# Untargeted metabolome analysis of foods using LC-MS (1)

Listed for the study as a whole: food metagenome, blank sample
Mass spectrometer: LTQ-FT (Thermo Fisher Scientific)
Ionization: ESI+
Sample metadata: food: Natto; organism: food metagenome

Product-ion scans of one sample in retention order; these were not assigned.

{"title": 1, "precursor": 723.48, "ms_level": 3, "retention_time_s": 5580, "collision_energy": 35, "m_z": [381.384,479.237,497.371,564.445,592.195,609.403,610.477,705.442], "ab": [4,100,5,3,8,2,75,3]}

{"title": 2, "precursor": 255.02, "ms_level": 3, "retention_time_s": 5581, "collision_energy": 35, "m_z": [119.037,120.871,133.169,136.912,144.999,154.968,157.116,161.084,164.975,199.129,209.271,211.343,227.139,237.091], "ab": [3,9,6,81,10,7,6,5,16,100,8,3,50,34]}

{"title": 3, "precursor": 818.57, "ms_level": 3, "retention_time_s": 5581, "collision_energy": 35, "m_z": [320.246,391.363,392.257,463.365,464.239,546.464,572.568,576.655,592.462,657.387,702.558,703.741,720.332,730.728,731.707,746.618,747.564,774.628], "ab": [2,30,8,60,7,2,3,2,2,8,3,4,10,17,2,100,40,12]}

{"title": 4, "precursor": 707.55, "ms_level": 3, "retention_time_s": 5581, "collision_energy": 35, "m_z": [391.668,428.534,463.282,464.476,481.531,576.447,594.442,595.449,662.449,673.396], "ab": [10,2,100,22,23,5,71,33,4,8]}

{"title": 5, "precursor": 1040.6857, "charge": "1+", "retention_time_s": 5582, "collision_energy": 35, "m_z": [423.325,477.354,502.691,520.350,555.298,573.587,576.356,582.385,599.368,600.364,626.650,649.530,654.719,667.531,671.658,681.805,684.857,685.532,695.472,773.742,778.407,791.609,792.498,814.168,825.530,838.851,856.034,909.766,944.709,970.077,978.667,1012.981,1020.629,1021.615,1022.722,1023.427], "ab": [8,8,5,12,13,4,7,25,5,7,9,9,10,5,15,4,26,38,5,8,4,11,6,8,8,4,4,9,5,8,6,8,5,35,100,16]}

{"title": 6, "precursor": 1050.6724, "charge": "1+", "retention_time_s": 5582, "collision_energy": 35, "m_z": [366.092,395.220,441.257,479.101,497.127,526.493,536.473,554.438,570.546,574.256,592.405,610.423,622.427,639.613,667.543,673.362,685.383,691.422,705.282,707.418,742.015,759.398,788.466,806.491,820.498,822.607,891.333,901.400,918.746,919.401,935.647,1004.141,1014.478,1022.561,1032.498,1033.289], "ab": [6,5,7,6,3,2,3,8,5,6,15,3,3,2,10,8,100,28,4,3,2,5,4,6,2,6,12,4,3,43,8,2,7,5,74,2]}

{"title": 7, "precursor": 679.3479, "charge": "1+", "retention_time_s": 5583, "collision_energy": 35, "m_z": [199.168,255.047,661.429], "ab": [2,100,2]}

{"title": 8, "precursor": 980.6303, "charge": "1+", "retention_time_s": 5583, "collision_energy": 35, "m_z": [395.188,427.188,441.263,442.307,509.111,523.263,540.275,541.329,554.500,555.419,621.761,622.396,640.251,668.501,669.487,685.455,686.451,687.520,736.602,737.396,752.827,753.610,822.483,823.505,849.715,850.593,851.510,866.628,867.584,868.489,869.571,945.515,953.662,954.605,963.536,964.552], "ab": [3,4,5,7,4,4,6,9,5,6,4,4,9,5,3,48,100,37,3,5,4,5,18,6,5,18,9,4,6,15,8,7,7,4,58,22]}

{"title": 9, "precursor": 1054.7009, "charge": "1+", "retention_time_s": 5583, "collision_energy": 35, "m_z": [536.128,554.130,614.616,668.456,669.679,676.034,685.560,687.160,688.649,693.780,694.562,702.578,776.730,792.239,797.620,810.511,905.375,960.976,993.103,1018.589,1036.705], "ab": [100,7,18,18,10,15,54,20,39,29,10,26,23,31,10,10,28,6,25,56,87]}

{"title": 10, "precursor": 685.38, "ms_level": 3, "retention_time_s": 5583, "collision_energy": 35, "m_z": [199.226,227.026,228.605,328.442,339.942,360.308,395.263,437.354,441.329,459.265,509.429,536.034,554.317,622.317,667.461], "ab": [27,8,16,39,24,31,10,33,100,34,12,72,28,29,37]}

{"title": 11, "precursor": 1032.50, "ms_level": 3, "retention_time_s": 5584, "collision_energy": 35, "m_z": [338.169,366.179,433.011,443.779,479.737,536.391,574.005,591.922,667.667,673.335,690.430,691.268,695.790,741.249,788.887,803.878,804.589,822.487,855.837,873.466,899.486,901.915,917.721,919.661,931.679,945.560,947.640,1014.571], "ab": [17,10,16,6,41,32,28,29,52,100,10,8,11,35,28,17,56,7,16,19,28,10,18,37,34,7,20,84]}

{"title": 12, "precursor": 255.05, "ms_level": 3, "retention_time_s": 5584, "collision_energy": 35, "m_z": [129.146,136.971,152.095,155.170,185.048,199.109,211.257,213.024,226.932,237.213], "ab": [6,68,12,16,28,100,11,13,56,54]}

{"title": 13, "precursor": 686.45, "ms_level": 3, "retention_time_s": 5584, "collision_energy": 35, "m_z": [227.037,228.086,229.037,229.910,282.067,315.107,328.198,329.102,342.215,343.030,360.323,395.278,396.232,423.121,424.171,437.226,438.142,441.333,442.372,455.340,456.373,459.358,460.314,508.229,509.347,510.424,527.400,536.281,537.419,554.256,555.406,568.432,569.262,573.379,667.118,668.461], "ab": [11,5,4,6,7,5,5,5,7,7,9,7,17,12,18,5,9,55,100,8,11,7,11,6,14,8,16,6,20,45,50,7,11,10,4,29]}

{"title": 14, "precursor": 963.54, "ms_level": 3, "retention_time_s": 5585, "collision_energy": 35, "m_z": [392.256,409.138,437.609,476.367,504.548,505.328,526.460,541.220,553.211,570.634,572.459,579.303,604.255,640.706,650.526,665.460,667.637,668.487,708.220,719.713,733.439,734.398,735.578,776.592,804.360,805.600,821.317,822.883,831.878,849.679,850.607,864.029,902.708,917.706,918.352,945.577], "ab": [9,18,6,8,5,8,8,20,3,9,7,13,19,10,5,4,41,46,9,18,9,21,12,7,24,5,7,11,27,11,16,6,13,5,7,100]}

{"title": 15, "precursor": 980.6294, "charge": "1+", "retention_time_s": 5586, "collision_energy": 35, "m_z": [423.229,427.342,441.308,508.103,522.335,536.293,540.344,554.392,570.387,572.454,603.312,621.328,639.462,667.525,685.411,718.257,736.338,752.502,754.316,821.432,831.377,849.431,867.464,944.503,952.596,962.528], "ab": [2,3,6,3,4,4,9,6,2,2,2,5,8,9,100,3,5,8,2,10,3,18,17,4,3,47]}

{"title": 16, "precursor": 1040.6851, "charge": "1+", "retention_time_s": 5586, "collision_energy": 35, "m_z": [354.356,410.781,427.189,441.022,459.245,520.558,554.319,563.107,576.130,584.598,612.323,624.590,670.331,673.653,681.391,683.143,684.791,685.505,686.578,738.253,798.565,811.537,869.031,872.346,878.807,886.895,892.038,908.468,909.405,975.758,981.777,1003.847,1004.457,1005.120,1021.547,1022.627], "ab": [34,39,5,8,7,21,23,23,8,14,5,12,4,9,23,13,21,85,14,33,8,20,14,8,20,13,12,6,16,14,12,7,9,5,88,100]}

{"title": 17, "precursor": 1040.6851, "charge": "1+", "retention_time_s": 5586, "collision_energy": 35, "m_z": [422.135,442.695,501.240,520.351,563.032,566.613,574.722,576.579,585.786,601.587,627.284,678.330,679.869,682.100,688.716,699.751,705.212,713.890,737.522,779.314,785.395,798.634,799.667,842.874,871.271,882.210,908.461,926.967,927.590,941.043,953.105,997.440,998.609,1004.397,1022.852,1023.615], "ab": [10,16,14,27,13,4,7,9,11,13,7,11,11,15,6,6,21,16,5,29,17,13,13,5,16,5,23,28,7,5,28,35,25,11,38,100]}

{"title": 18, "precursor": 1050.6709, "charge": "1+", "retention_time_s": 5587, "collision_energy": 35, "m_z": [366.214,395.322,423.336,441.273,461.240,479.223,509.404,526.392,554.400,574.303,592.372,610.396,649.367,667.376,673.493,685.517,691.318,788.401,806.403,822.468,873.342,891.470,901.333,919.403,935.818,937.555,1004.282,1014.638,1022.569,1032.582], "ab": [7,3,2,8,3,9,2,3,10,4,19,6,2,11,7,100,22,3,8,8,3,14,5,35,3,3,3,5,4,69]}

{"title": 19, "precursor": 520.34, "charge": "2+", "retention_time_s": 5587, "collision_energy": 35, "m_z": [184.053,502.418,510.882], "ab": [19,100,2]}

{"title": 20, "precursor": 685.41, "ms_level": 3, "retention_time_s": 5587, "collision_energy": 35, "m_z": [201.107,227.154,229.072,281.238,296.047,297.216,324.409,326.256,328.170,342.221,360.263,395.070,396.267,413.356,421.514,423.161,425.566,437.230,441.248,455.077,455.725,459.394,481.685,508.178,509.261,522.141,526.374,536.164,550.473,554.358,572.457,621.437,639.431,649.352,667.419], "ab": [6,11,4,5,9,6,4,9,5,14,12,16,5,9,2,34,4,3,100,23,3,15,3,19,3,3,15,22,7,63,11,3,5,3,32]}

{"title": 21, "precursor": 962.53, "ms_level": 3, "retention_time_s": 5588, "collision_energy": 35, "m_z": [296.394,329.878,342.281,363.177,391.272,409.154,441.396,504.293,522.577,536.773,540.010,582.471,603.112,603.766,620.237,621.107,639.463,667.476,679.451,708.320,718.640,732.500,734.535,746.219,803.488,821.632,831.476,845.159,847.899,849.689,863.583,874.986,901.285,934.688,944.644], "ab": [3,5,10,6,27,3,14,27,11,3,3,12,22,6,8,8,12,100,13,10,20,12,16,2,45,30,57,5,5,45,7,15,11,6,43]}

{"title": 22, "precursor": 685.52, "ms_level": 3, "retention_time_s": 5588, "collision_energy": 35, "m_z": [201.347,227.139,229.191,245.019,281.315,310.144,324.451,326.111,327.977,342.058,360.228,394.978,409.302,423.050,441.340,451.253,455.112,459.377,467.302,507.999,509.478,518.270,522.520,524.293,526.454,536.258,550.869,554.319,554.947,568.400,572.255,622.161,631.985,639.710,649.449,667.434], "ab": [4,6,3,5,4,3,5,9,28,17,12,21,11,24,100,6,31,31,5,29,24,10,13,9,12,36,7,51,14,9,14,9,9,8,7,46]}

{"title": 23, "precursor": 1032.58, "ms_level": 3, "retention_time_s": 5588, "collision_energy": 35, "m_z": [296.278,307.082,375.027,394.995,441.168,451.501,461.461,478.522,537.467,554.189,574.525,592.345,618.886,665.552,667.519,673.513,690.526,759.010,788.426,803.556,806.682,818.632,821.530,850.681,856.396,861.924,891.074,891.732,901.418,903.951,916.664,919.497,947.581,970.815,1014.509,1015.234], "ab": [11,7,6,4,6,12,30,4,18,38,27,17,7,5,100,42,33,9,13,4,4,17,8,8,5,6,8,11,18,43,7,32,10,13,42,8]}

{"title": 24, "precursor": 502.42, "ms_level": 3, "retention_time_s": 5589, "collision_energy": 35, "m_z": [307.378,443.310], "ab": [3,100]}

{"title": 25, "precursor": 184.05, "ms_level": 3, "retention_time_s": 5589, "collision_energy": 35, "m_z": [59.972,86.021,103.937,124.881,166.114], "ab": [6,100,2,19,3]}

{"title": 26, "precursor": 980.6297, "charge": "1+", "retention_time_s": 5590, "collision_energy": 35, "m_z": [395.240,427.195,441.247,522.160,536.385,540.267,554.305,603.256,621.316,639.365,649.346,667.484,685.417,718.283,736.424,752.441,753.792,754.414,821.485,831.422,849.388,865.426,867.517,934.518,944.613,952.557,962.534], "ab": [3,5,6,3,4,9,9,2,3,9,2,11,100,3,5,6,2,3,8,3,18,2,17,2,4,4,51]}

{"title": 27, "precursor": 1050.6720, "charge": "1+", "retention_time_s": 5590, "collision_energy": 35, "m_z": [366.095,441.294,479.150,508.279,536.193,554.414,570.354,572.273,574.183,592.382,610.432,649.305,667.457,673.421,685.399,691.463,741.393,759.381,788.427,804.349,806.434,822.497,873.565,891.335,901.476,919.377,935.570,937.605,1004.501,1014.488,1022.654,1032.519], "ab": [5,7,6,3,2,5,2,2,4,15,7,3,9,8,100,20,2,3,5,3,10,6,3,14,6,35,3,2,3,4,3,70]}

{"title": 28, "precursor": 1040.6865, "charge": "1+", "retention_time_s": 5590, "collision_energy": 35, "m_z": [376.834,383.337,451.515,477.248,503.435,521.593,553.313,554.289,555.604,557.217,562.547,570.656,584.311,585.451,586.323,595.475,598.651,653.522,659.054,672.430,681.324,684.039,685.666,686.444,717.726,718.784,816.231,872.752,898.712,899.530,906.239,995.532,1004.390,1006.819,1021.648,1022.639], "ab": [6,10,11,5,6,6,16,15,8,6,11,7,21,14,8,17,8,7,16,10,10,7,19,6,12,7,15,5,21,17,13,23,24,5,42,100]}

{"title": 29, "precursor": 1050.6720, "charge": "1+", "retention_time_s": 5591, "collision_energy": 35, "m_z": [366.301,395.221,441.270,461.339,479.173,480.231,515.334,554.415,570.469,574.427,592.469,610.351,667.422,668.620,673.370,685.446,686.421,691.326,692.374,725.479,788.375,806.424,822.469,823.465,891.511,892.531,901.488,919.392,920.483,935.593,1004.527,1005.716,1014.614,1015.694,1032.546,1033.714], "ab": [7,3,11,2,12,3,2,6,3,2,18,6,8,2,5,100,23,20,5,2,5,5,5,2,13,5,4,26,11,3,3,2,4,2,62,27]}

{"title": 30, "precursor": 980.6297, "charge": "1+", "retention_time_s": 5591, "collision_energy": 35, "m_z": [423.284,427.223,441.313,442.341,522.283,526.164,536.318,540.354,541.326,554.291,621.294,622.314,639.319,649.449,653.361,667.462,668.495,685.430,686.510,718.253,736.321,752.493,753.791,755.108,821.426,822.414,831.251,849.494,850.580,867.465,868.575,952.605,953.446,962.610,963.708], "ab": [3,3,7,2,4,3,4,10,4,8,5,2,10,2,2,8,4,100,32,3,5,9,6,2,8,4,3,19,8,19,8,2,2,47,17]}

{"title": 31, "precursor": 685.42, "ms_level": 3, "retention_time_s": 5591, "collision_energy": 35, "m_z": [201.278,227.086,281.081,296.297,313.982,326.067,328.201,340.174,342.150,360.216,395.134,396.390,413.380,423.202,437.084,441.340,455.124,459.208,508.180,509.263,526.374,536.290,554.385,568.365,572.461,621.659,622.317,639.352,649.423,667.519], "ab": [4,15,3,2,3,8,13,3,11,11,20,3,3,17,10,100,26,12,18,9,15,25,46,7,7,3,2,5,8,27]}

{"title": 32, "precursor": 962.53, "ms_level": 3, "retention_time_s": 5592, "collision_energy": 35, "m_z": [324.227,395.075,409.533,420.529,457.296,475.311,479.141,504.138,522.571,533.391,575.597,603.253,620.536,635.565,667.450,668.142,704.534,707.572,718.294,734.623,748.624,750.848,785.537,802.789,803.543,818.620,821.358,831.295,833.180,846.379,849.564,875.829,877.521,918.333,944.551,945.548], "ab": [3,4,4,5,4,5,3,44,5,5,15,43,5,6,100,14,7,4,23,6,7,4,4,15,23,8,10,30,5,4,44,7,7,5,95,5]}

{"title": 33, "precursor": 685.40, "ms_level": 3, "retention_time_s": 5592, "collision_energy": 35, "m_z": [206.629,227.199,281.325,296.205,326.215,328.085,342.301,352.124,395.202,395.993,409.260,413.352,423.162,437.065,441.214,455.384,458.147,459.086,459.749,508.010,509.002,509.756,522.659,526.148,536.386,550.569,554.337,568.261,572.346,649.678,667.510], "ab": [4,11,3,4,4,7,20,2,17,12,5,2,19,6,100,10,2,7,2,17,6,3,3,6,31,7,62,10,6,9,18]}

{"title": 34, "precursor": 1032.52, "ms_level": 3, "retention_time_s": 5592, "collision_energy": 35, "m_z": [304.374,366.152,417.145,443.763,461.257,479.129,546.332,556.584,574.418,578.196,582.439,592.857,656.785,667.533,673.596,677.517,687.423,690.477,691.537,693.475,740.415,744.874,747.489,770.424,786.847,788.748,803.311,901.653,902.623,919.375,933.804,935.051,988.587,993.211,1004.626,1014.563], "ab": [7,18,8,8,7,20,12,11,41,8,6,15,10,58,32,17,8,18,14,15,6,15,21,4,29,43,9,36,9,32,8,5,9,15,4,100]}

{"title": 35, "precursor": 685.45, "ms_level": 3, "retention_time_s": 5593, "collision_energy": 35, "m_z": [176.747,227.074,228.358,297.222,324.172,328.289,342.011,360.172,395.371,423.198,426.897,437.025,441.346,455.442,459.170,508.441,509.242,526.415,536.252,554.242,568.434,572.431,582.298,604.592,622.559,649.459,667.751], "ab": [3,3,10,5,3,3,12,8,19,16,3,11,100,3,36,17,10,6,18,81,8,4,5,12,10,5,12]}

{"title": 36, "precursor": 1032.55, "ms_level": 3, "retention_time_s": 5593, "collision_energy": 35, "m_z": [282.203,330.907,450.290,550.029,592.380,667.591,673.317,757.713,773.431,788.417,830.020,856.507,901.656,919.785], "ab": [20,38,31,16,25,87,21,16,61,20,49,31,72,100]}

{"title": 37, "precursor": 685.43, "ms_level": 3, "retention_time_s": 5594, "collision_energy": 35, "m_z": [201.084,212.325,227.131,228.822,280.999,324.132,326.115,328.109,342.186,360.136,395.139,396.213,423.156,437.185,439.225,441.267,455.226,459.252,508.210,509.430,526.404,536.318,550.449,554.413,568.329,572.474,622.372,639.597,649.371,667.509], "ab": [2,3,13,5,5,2,10,10,15,8,22,4,27,3,3,100,17,16,30,4,13,30,6,52,9,3,4,2,9,28]}

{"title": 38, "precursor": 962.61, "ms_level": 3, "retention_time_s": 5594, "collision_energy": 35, "m_z": [359.878,451.715,554.872,582.609,633.615,667.431,734.250,749.100,750.551,776.059,831.794,847.569,918.852,944.258], "ab": [14,9,14,100,44,67,56,36,14,45,27,20,14,62]}

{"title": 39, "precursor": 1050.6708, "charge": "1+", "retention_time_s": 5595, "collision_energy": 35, "m_z": [366.307,441.316,442.229,479.149,480.299,498.832,508.145,574.613,592.261,593.372,610.551,611.529,667.486,668.668,673.242,685.446,686.488,691.276,692.400,789.142,806.157,807.440,874.955,891.514,892.474,901.374,902.446,919.471,920.437,938.601,1005.392,1014.650,1015.587,1023.816,1032.392,1033.533], "ab": [6,6,7,5,7,4,4,4,10,10,6,5,8,8,5,68,61,13,23,4,10,4,4,11,10,6,5,19,41,5,5,4,4,11,15,100]}

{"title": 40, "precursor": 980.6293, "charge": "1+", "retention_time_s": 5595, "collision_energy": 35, "m_z": [408.965,427.246,441.344,509.373,522.254,536.116,540.305,554.392,621.373,639.435,667.536,685.452,708.556,722.473,736.428,751.910,752.542,754.297,821.124,821.778,849.382,867.571,952.641,962.643], "ab": [3,3,7,3,6,7,8,5,4,7,9,100,3,2,5,3,7,3,10,5,9,15,4,47]}
